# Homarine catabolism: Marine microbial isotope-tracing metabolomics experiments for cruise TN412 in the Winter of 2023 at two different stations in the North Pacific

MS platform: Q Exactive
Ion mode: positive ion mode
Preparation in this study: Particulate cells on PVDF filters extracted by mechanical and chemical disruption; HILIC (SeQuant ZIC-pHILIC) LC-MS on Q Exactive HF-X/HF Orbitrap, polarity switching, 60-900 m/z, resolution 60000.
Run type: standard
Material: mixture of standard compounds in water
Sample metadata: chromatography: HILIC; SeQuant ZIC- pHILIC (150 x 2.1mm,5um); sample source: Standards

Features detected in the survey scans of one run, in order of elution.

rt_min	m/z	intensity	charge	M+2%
20.15	100.076	1.6e5	-	-
20.20	137.082	3.7e4	-	-
20.25	199.000	2.7e4	-	-
20.25	241.003	2.6e4	-	-
20.34	142.006	4.2e4	-	-
20.34	377.926	2.5e4	-	-
20.36	100.076	1.7e5	-	-
20.36	157.029	2.8e4	-	-
20.37	208.935	2.5e4	-	-
20.39	91.030	2.4e4	-	-
20.42	123.056	1.4e5	-	-
20.42	207.018	5.2e4	-	-
20.44	193.002	6.9e4	-	-
20.45	105.070	2.8e4	-	-
20.45	180.044	2.6e4	-	-
20.45	181.006	2.4e4	-	-
20.50	186.953	3.5e4	-	-
20.58	100.076	1.7e5	-	-
20.58	415.941	2.3e4	-	-
20.64	144.037	2.8e4	-	-
20.66	179.990	1.1e5	-	-
20.66	123.067	4.5e4	-	-
20.66	134.955	2.5e4	-	-
20.73	113.110	4.0e4	-	-
20.75	309.041	2.3e4	-	-
20.78	223.981	3.0e4	-	-
20.80	142.006	5.0e4	-	-
20.83	209.013	2.4e4	-	-
20.87	84.064	2.8e4	-	-
20.92	142.006	4.7e4	-	-
20.92	254.064	2.3e4	-	-
20.94	141.983	4.5e4	-	-
20.95	94.046	2.9e4	-	-
21.03	75.056	1.6e5	-	-
21.03	217.008	3.9e4	-	-
21.03	256.996	2.3e4	-	-
21.06	142.006	4.3e4	-	-
21.06	158.986	2.5e4	-	-
21.09	178.986	8.8e4	-	-
21.11	166.966	2.8e4	-	-
